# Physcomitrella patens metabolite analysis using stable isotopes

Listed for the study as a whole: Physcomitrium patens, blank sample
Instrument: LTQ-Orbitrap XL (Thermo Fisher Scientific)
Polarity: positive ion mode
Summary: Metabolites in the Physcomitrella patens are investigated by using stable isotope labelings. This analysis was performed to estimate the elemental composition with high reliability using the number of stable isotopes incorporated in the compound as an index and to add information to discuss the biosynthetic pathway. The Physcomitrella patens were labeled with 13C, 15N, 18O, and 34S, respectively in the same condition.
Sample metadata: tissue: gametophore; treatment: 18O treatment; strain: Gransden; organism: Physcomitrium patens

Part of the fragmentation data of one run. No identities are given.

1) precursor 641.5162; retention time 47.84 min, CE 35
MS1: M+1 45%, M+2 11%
285.2284, 5.9
287.3349, 10.3
337.3123, 13.8
361.3945, 4.0
475.4192, 4.0
503.4234, 4.8
529.4743, 5.2
531.5167, 10.8
549.5143, 47.4
557.5539, 8.6
567.5068, 15.2
605.5342, 5.4
623.4373, 100.0

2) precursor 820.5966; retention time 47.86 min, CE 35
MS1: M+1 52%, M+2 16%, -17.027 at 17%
287.1207, 4.1
337.3290, 46.9
549.4045, 5.4
623.0670, 4.3
623.6836, 15.5
641.4243, 100.0
784.8653, 5.3
785.5405, 4.7
802.3506, 4.2

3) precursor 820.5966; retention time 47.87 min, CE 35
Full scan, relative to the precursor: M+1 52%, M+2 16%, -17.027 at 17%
337.2450, 37.1
338.3162, 27.5
362.3355, 8.8
470.6652, 5.5
550.4304, 17.1
596.6292, 5.8
598.7394, 7.3
624.2143, 12.5
641.6132, 27.1
642.3840, 100.0
659.4760, 11.4
786.0621, 17.4
803.2748, 21.4
804.1976, 14.2

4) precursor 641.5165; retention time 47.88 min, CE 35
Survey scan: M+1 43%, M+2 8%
285.2660, 5.3
287.3179, 9.6
339.4005, 5.9
489.5053, 4.0
491.4654, 4.4
529.5032, 5.8
531.4731, 10.9
543.5300, 5.1
549.4318, 46.4
557.5042, 7.6
567.4583, 12.6
605.6224, 4.2
623.4540, 100.0

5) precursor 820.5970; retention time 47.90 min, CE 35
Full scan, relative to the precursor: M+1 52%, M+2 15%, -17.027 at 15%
337.3953, 34.6
361.4152, 6.8
623.3907, 13.7
624.1054, 4.1
641.4285, 100.0
785.4706, 10.1

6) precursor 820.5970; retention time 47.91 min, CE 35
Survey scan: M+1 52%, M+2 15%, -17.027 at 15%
337.3344, 30.6
338.3365, 18.5
416.4594, 6.3
480.2181, 5.3
517.3594, 5.2
551.1594, 4.4
623.6234, 6.7
624.4854, 17.8
641.3961, 17.4
642.5432, 100.0
659.2803, 5.6
762.5086, 4.5
786.2888, 16.9
804.2538, 5.6

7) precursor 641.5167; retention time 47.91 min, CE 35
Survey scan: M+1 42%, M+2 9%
287.2934, 9.0
337.3983, 11.4
489.4019, 5.0
529.4650, 4.6
531.4677, 10.0
543.4638, 4.3
549.4958, 47.1
557.4366, 8.3
567.5357, 12.0
605.4556, 5.9
623.4703, 100.0

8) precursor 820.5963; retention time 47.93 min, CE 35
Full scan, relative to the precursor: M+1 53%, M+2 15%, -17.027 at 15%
337.3462, 53.5
359.3109, 5.4
361.3862, 9.4
499.4317, 4.7
549.3782, 7.3
623.4440, 29.9
641.4388, 100.0
785.2067, 22.2
802.8930, 12.7

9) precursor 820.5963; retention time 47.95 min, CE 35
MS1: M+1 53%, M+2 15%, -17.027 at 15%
287.2725, 8.0
310.3141, 8.2
337.1212, 27.3
338.2430, 33.3
361.3834, 10.5
526.6622, 10.0
609.3295, 14.1
624.6177, 22.8
641.9551, 44.7
642.5960, 100.0
680.5610, 20.4
754.7988, 9.1
786.4505, 17.5
803.2692, 17.8

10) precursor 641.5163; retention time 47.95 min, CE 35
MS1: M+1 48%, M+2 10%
269.2902, 4.3
285.3363, 5.0
287.2282, 9.0
339.3455, 5.7
503.4846, 4.5
531.5342, 10.6
543.4758, 4.5
549.4617, 43.7
557.4984, 7.3
567.4905, 11.2
605.5220, 6.0
623.4753, 100.0

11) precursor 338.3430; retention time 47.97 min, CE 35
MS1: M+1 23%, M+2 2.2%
149.1650, 6.3
177.2196, 4.1
191.2220, 4.5
212.2282, 6.1
226.2580, 7.3
240.2496, 7.9
282.2470, 4.4
303.3290, 66.5
321.3019, 100.0
322.2996, 21.3

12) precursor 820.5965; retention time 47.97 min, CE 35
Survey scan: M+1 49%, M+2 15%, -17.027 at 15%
287.3187, 5.0
337.3854, 51.8
361.3355, 8.1
499.3312, 5.5
549.5725, 5.7
623.5199, 15.1
641.4669, 100.0
784.3104, 4.2
785.0261, 6.6
785.6813, 6.6
803.2753, 4.8

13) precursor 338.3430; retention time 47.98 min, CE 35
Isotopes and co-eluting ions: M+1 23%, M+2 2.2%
135.1538, 4.4
241.2547, 4.9
254.2515, 4.3
280.2607, 4.4
303.3322, 31.7
321.2578, 44.4
322.3427, 100.0

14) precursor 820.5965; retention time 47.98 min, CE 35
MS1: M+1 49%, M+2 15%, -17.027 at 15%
337.2590, 14.4
337.8714, 6.3
370.3975, 8.1
518.1844, 5.4
550.3721, 7.9
624.5385, 8.9
641.3245, 13.2
642.4986, 100.0
758.3063, 4.5
771.7585, 5.8
786.3416, 15.0
802.6911, 5.0
803.7861, 12.0
804.5065, 6.9

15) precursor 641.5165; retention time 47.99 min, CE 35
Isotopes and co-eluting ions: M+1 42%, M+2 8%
269.3362, 5.2
285.3323, 5.8
287.3513, 9.0
337.3817, 13.9
503.4313, 4.9
529.6293, 4.4
531.4271, 10.9
543.4595, 4.4
549.5070, 45.5
557.5115, 7.9
567.4625, 11.1
605.5407, 5.8
623.4652, 100.0

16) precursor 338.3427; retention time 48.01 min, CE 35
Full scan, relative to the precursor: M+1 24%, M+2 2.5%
121.1643, 4.3
177.1186, 4.4
191.2198, 4.2
198.2129, 5.3
205.1829, 4.1
212.0901, 4.8
240.2940, 7.6
254.3102, 6.8
268.3179, 6.8
282.2783, 4.6
303.3383, 69.1
304.3661, 16.3
321.2869, 100.0
322.3679, 25.1

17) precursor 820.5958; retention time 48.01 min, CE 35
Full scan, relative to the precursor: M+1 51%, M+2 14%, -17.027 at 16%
337.3555, 47.4
623.5535, 24.5
641.3864, 100.0
785.3885, 13.2
802.6746, 10.8

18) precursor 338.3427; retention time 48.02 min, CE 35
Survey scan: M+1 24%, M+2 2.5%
149.1416, 5.8
150.1649, 4.3
163.1467, 4.6
227.2519, 4.5
241.2795, 5.0
254.2244, 4.6
269.3308, 4.9
280.2772, 4.5
303.3315, 24.2
304.3656, 84.4
322.3541, 100.0

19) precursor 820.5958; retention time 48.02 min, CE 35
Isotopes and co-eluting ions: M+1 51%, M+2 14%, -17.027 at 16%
287.2827, 11.1
337.2859, 23.7
526.4747, 8.2
565.0898, 15.1
624.3350, 22.3
624.9554, 6.7
641.5486, 34.0
642.4996, 100.0
659.4592, 15.3
680.2692, 13.1
761.9835, 11.8
783.5863, 13.0
786.2403, 21.2
803.1503, 16.0

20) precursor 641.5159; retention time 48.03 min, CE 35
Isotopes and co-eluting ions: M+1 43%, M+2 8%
285.2146, 6.0
287.2533, 12.0
337.3514, 11.6
361.3636, 4.9
503.3932, 4.6
529.3644, 5.0
531.5710, 10.7
549.5464, 43.0
557.4069, 8.9
567.5104, 12.7
605.5932, 5.3
623.5002, 100.0

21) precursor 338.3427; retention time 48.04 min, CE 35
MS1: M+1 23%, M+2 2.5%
135.1207, 4.3
149.1470, 6.3
156.1136, 4.3
163.1523, 5.8
191.2229, 5.0
198.2478, 5.5
212.1870, 4.7
240.2372, 6.7
268.2962, 6.8
303.3503, 68.4
321.2845, 100.0

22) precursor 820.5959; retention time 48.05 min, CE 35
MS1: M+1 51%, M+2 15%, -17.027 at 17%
287.1912, 5.5
336.7820, 4.5
337.3929, 39.6
339.3859, 4.9
623.4441, 15.7
641.5260, 100.0
784.8685, 6.6
802.9418, 10.4

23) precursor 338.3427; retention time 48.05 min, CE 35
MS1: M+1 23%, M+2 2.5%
135.0583, 5.0
227.2365, 4.7
241.2215, 4.2
283.2440, 5.3
304.2147, 84.7
322.3036, 100.0

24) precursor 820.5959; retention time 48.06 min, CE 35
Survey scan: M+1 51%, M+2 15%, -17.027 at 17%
342.0014, 6.0
444.7751, 7.1
480.1196, 7.2
524.9501, 6.7
527.4084, 6.5
624.6546, 22.4
641.4503, 47.4
642.4991, 100.0
658.9610, 7.8
680.1958, 8.8
718.6297, 7.6
786.1940, 20.0
803.2621, 28.9
804.2158, 6.9

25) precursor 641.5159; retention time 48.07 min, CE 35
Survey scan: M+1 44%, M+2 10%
285.3293, 4.8
287.2768, 10.3
337.2930, 12.1
339.3663, 5.2
529.4301, 6.1
531.5700, 9.6
543.5791, 6.0
549.5481, 44.1
557.4896, 7.6
567.5344, 12.0
605.4529, 4.2
623.4822, 100.0

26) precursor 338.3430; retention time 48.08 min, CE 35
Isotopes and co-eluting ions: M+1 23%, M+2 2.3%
135.1349, 4.8
149.1325, 6.8
163.1761, 5.8
177.1602, 5.4
184.2068, 4.0
198.1234, 5.6
212.2574, 5.5
226.2562, 6.1
240.2938, 6.9
303.3440, 71.0
321.2946, 100.0

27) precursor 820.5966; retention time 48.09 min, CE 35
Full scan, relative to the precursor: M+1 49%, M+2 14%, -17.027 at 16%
337.3502, 52.3
361.2874, 7.0
623.6702, 25.7
641.4442, 100.0
785.3129, 15.8
802.0633, 4.7
802.8153, 9.0

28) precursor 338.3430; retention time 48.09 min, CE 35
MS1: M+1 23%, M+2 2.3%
109.1379, 4.8
135.1755, 5.6
156.1020, 5.2
163.1846, 7.4
164.1989, 4.5
184.2290, 4.5
198.0904, 5.0
199.2285, 4.1
226.2541, 6.5
227.2502, 5.4
240.2291, 5.3
280.2822, 5.6
304.3694, 100.0
321.3016, 52.2

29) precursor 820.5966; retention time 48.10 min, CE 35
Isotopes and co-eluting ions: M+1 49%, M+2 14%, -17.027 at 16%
337.2917, 79.5
338.3334, 27.4
550.6382, 11.3
614.7613, 12.0
623.8380, 13.2
624.6324, 23.6
641.6492, 45.6
642.5267, 100.0
679.7672, 12.9
693.5256, 12.6
768.3469, 13.3
785.4620, 19.4
786.4510, 23.7
803.8709, 18.0

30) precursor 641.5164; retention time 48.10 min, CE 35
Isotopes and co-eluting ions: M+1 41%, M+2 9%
285.3083, 7.3
287.3253, 10.1
337.3560, 12.2
339.2855, 6.7
361.4150, 4.9
531.5004, 8.8
549.4611, 46.6
557.3763, 8.0
567.5675, 13.8
585.5577, 4.3
605.5079, 5.9
623.4847, 100.0

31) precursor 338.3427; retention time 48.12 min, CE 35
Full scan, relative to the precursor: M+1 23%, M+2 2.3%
121.0973, 4.2
135.1216, 4.5
149.1508, 7.1
163.1660, 5.9
177.1423, 5.3
191.2402, 4.6
226.2035, 6.8
240.2715, 7.9
268.3256, 5.7
282.2651, 5.2
303.3275, 60.7
304.3012, 15.2
321.2992, 100.0
322.3912, 19.0

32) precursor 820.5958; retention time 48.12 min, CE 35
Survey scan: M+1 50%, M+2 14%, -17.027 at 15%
337.3821, 45.8
549.5259, 4.1
567.2170, 4.8
623.5126, 26.6
640.9114, 13.1
641.5562, 100.0
785.3536, 14.7
801.9180, 6.3
802.9034, 12.0

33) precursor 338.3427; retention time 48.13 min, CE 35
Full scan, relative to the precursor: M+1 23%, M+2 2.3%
135.1389, 4.1
149.1342, 4.7
164.2143, 4.0
213.2315, 4.1
280.2962, 4.9
283.2484, 6.3
322.2996, 100.0

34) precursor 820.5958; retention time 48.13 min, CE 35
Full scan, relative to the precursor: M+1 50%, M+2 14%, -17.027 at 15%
269.2764, 7.2
337.3946, 30.2
338.3090, 11.7
393.2432, 9.2
549.5601, 6.8
614.6100, 7.4
624.3983, 6.7
641.3705, 11.5
642.3975, 100.0
644.6721, 9.3
786.3017, 25.1
802.9707, 15.5
803.6713, 8.6
804.8030, 8.7

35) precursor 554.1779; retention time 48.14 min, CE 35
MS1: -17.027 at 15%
223.2039, 15.1
347.0762, 17.7
359.7261, 13.0
360.9364, 20.1
371.0800, 32.3
398.3490, 24.5
400.4208, 17.8
415.4705, 22.8
431.3702, 23.7
432.3075, 14.2
497.3727, 40.9
498.3178, 17.2
535.5247, 100.0
536.5494, 55.5

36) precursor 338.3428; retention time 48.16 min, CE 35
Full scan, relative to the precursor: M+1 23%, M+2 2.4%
149.1823, 6.7
163.1869, 8.0
184.2110, 4.9
212.2151, 7.0
219.1393, 4.2
226.2381, 8.1
240.2843, 7.4
254.2318, 8.7
268.2614, 7.0
282.2238, 5.9
303.2921, 73.5
304.3098, 17.2
321.2408, 100.0
322.3795, 21.6

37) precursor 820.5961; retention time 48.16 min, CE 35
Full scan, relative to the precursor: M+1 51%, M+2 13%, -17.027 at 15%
337.3128, 31.8
623.6325, 20.1
641.4603, 100.0
785.4831, 9.1
802.3174, 7.6
803.2474, 5.1

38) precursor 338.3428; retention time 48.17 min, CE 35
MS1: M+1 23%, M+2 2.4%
135.1481, 5.3
149.1515, 7.1
255.3194, 4.7
268.3082, 4.4
283.3274, 5.7
304.3593, 73.5
321.3011, 43.6
322.3178, 100.0

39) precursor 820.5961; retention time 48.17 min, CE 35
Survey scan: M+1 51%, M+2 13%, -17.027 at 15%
329.1305, 14.9
338.4142, 39.6
342.3150, 14.0
371.4271, 14.2
474.0928, 12.6
495.3614, 16.7
523.9547, 13.0
613.6245, 13.9
624.5074, 36.2
641.9879, 63.0
642.6788, 100.0
750.6635, 16.7
786.2603, 47.1
803.6214, 38.5

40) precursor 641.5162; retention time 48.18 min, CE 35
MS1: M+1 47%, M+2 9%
287.1870, 13.3
337.4085, 12.2
339.3054, 5.0
475.4161, 4.6
503.4921, 5.4
529.5358, 4.8
531.4611, 10.9
543.4863, 6.3
549.4317, 48.1
557.4822, 8.8
567.4455, 13.7
605.5611, 4.9
622.9210, 6.1
623.5500, 100.0

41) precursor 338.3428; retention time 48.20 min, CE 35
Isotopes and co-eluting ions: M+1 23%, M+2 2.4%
163.1225, 6.6
212.1904, 6.7
226.2470, 5.8
240.2732, 8.5
254.2899, 7.4
268.3368, 7.4
282.2565, 7.6
303.3032, 69.7
321.2571, 100.0
322.3995, 24.6

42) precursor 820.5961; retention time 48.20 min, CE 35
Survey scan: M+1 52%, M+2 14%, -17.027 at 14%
337.2896, 49.7
623.4023, 25.1
640.9284, 11.0
641.5759, 100.0
678.4579, 5.4
785.2606, 10.3
803.3685, 12.4

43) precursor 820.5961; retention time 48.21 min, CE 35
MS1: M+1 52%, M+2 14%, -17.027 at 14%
287.2699, 9.4
337.2921, 16.5
382.3429, 6.0
493.4105, 10.5
530.5913, 8.7
558.4755, 7.6
624.3842, 9.1
642.4990, 100.0
680.3329, 10.7
705.5643, 7.1
719.4203, 5.8
744.0926, 11.5
786.2460, 21.5
803.3933, 20.1

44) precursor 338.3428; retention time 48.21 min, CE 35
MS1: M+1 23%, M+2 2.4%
135.1746, 4.2
149.1784, 4.6
163.1776, 4.7
170.1898, 4.1
226.2419, 4.0
269.3241, 4.3
283.2681, 8.6
303.3502, 25.0
321.2938, 35.5
322.3429, 100.0

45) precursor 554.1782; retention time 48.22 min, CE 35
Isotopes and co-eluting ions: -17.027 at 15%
281.1830, 16.0
284.3476, 15.1
293.0412, 16.7
322.3257, 16.3
413.4166, 23.5
414.4050, 17.3
430.4084, 19.3
431.3813, 20.2
432.2678, 22.3
479.3456, 16.6
496.7354, 33.6
497.6570, 25.7
535.3657, 100.0
536.5105, 81.0

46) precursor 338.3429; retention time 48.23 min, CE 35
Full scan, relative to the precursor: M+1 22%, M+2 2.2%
109.1063, 4.1
149.1788, 7.2
170.1867, 4.2
198.2406, 6.6
240.2456, 6.8
268.3047, 6.5
282.2900, 6.9
303.3005, 70.9
321.2603, 100.0

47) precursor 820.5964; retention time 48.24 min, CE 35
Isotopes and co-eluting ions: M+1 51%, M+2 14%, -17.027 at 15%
287.2562, 4.8
337.3676, 40.1
549.4936, 5.8
557.3508, 4.7
623.4276, 23.3
635.1931, 8.6
641.4633, 100.0
785.4821, 11.2
802.9125, 10.5

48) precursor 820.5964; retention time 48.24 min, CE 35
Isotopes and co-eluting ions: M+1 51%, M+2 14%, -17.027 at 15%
338.3430, 20.3
361.0077, 21.7
363.3657, 10.0
366.3000, 10.5
623.4439, 13.0
624.6563, 17.0
635.2440, 17.3
636.4050, 19.1
642.5400, 100.0
680.5767, 16.1
726.6874, 17.1
778.0991, 13.7
786.2980, 26.3
803.4953, 38.5

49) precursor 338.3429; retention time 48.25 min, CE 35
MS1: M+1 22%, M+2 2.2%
111.0954, 4.5
121.0985, 4.0
123.1313, 4.4
135.1082, 6.1
149.1740, 6.9
170.1906, 4.6
184.2275, 4.8
198.2183, 4.4
213.2403, 4.9
283.3055, 12.9
304.3417, 100.0
320.7829, 6.1

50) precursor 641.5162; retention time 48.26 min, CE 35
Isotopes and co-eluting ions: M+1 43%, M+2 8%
269.3103, 4.4
285.3432, 6.3
287.3547, 10.2
337.4030, 10.7
339.3754, 4.6
475.4053, 4.7
529.4893, 5.2
531.4537, 10.2
543.3911, 5.5
549.4662, 43.7
557.5065, 7.9
567.4632, 8.6
605.5978, 4.7
623.4758, 100.0

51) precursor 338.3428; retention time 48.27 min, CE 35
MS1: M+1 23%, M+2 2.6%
123.1582, 4.3
149.1476, 7.1
163.1350, 5.9
184.2066, 4.2
198.2339, 5.1
212.2311, 4.7
240.2659, 7.1
268.2096, 6.5
282.3288, 4.9
303.3486, 72.9
321.2756, 100.0
322.3953, 21.5

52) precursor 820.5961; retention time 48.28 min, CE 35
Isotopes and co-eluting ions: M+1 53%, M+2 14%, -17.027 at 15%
287.2261, 6.9
337.2570, 39.7
361.3402, 5.2
549.3945, 5.2
623.6627, 20.9
635.1080, 7.9
641.4720, 100.0
679.5684, 4.1
785.4008, 13.0
803.0272, 13.1

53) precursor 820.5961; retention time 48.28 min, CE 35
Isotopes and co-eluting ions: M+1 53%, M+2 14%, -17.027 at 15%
287.2437, 7.4
337.4186, 26.3
338.3450, 20.8
550.3143, 7.7
593.4724, 11.0
596.6555, 7.8
613.4061, 8.9
624.2479, 21.7
635.5339, 13.5
636.3280, 19.5
642.3869, 100.0
778.3367, 18.3
785.3635, 10.1
786.3110, 25.4

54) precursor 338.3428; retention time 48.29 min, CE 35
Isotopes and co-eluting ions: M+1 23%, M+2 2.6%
135.1742, 5.1
149.1703, 5.5
156.1118, 4.1
240.2675, 4.3
303.3718, 33.7
304.3645, 70.9
321.3093, 52.2
322.3559, 100.0

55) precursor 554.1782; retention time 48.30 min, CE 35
211.2078, 17.3
319.1887, 20.9
321.2527, 20.5
323.3742, 14.1
347.3459, 15.1
360.3711, 16.8
399.4195, 22.8
400.4139, 16.4
413.2974, 31.4
431.3984, 30.8
479.3306, 23.4
497.5046, 20.3
535.4987, 100.0
536.4521, 75.4

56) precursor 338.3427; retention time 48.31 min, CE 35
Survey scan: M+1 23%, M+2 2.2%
135.1360, 6.2
212.2711, 5.8
226.2272, 6.2
282.2963, 5.4
303.3290, 63.1
304.3648, 20.7
321.3012, 100.0

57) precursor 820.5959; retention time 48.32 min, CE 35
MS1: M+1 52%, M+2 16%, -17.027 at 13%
337.3248, 36.5
339.3692, 4.1
361.4001, 7.2
623.5016, 21.4
635.1437, 11.9
641.4861, 100.0
785.2209, 13.2
803.0093, 17.1

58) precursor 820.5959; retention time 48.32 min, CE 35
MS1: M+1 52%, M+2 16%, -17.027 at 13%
337.3674, 23.5
338.3796, 19.3
352.2612, 12.7
624.5433, 13.0
635.4384, 10.3
636.2712, 12.1
641.6365, 28.9
642.5814, 100.0
680.3957, 10.8
762.5076, 12.3
778.4271, 11.5
786.3210, 11.5
803.6120, 21.2
804.3663, 13.6

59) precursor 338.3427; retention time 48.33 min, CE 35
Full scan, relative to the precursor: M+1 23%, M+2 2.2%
111.0966, 4.3
135.1569, 5.1
198.2336, 4.0
212.2618, 5.8
226.2811, 4.6
240.2185, 4.4
254.2956, 4.9
280.2410, 8.4
283.2862, 5.4
303.3340, 34.2
304.3285, 75.6
321.3004, 56.4
322.3032, 100.0

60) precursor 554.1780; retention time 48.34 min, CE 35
376.4504, 14.5
399.3290, 16.0
412.3651, 14.9
413.2381, 13.1
415.3035, 12.1
430.4100, 17.6
431.3086, 11.6
473.4486, 13.2
479.5691, 13.9
497.5634, 16.7
498.5175, 17.8
511.8775, 11.6
535.4091, 100.0
536.4667, 50.2
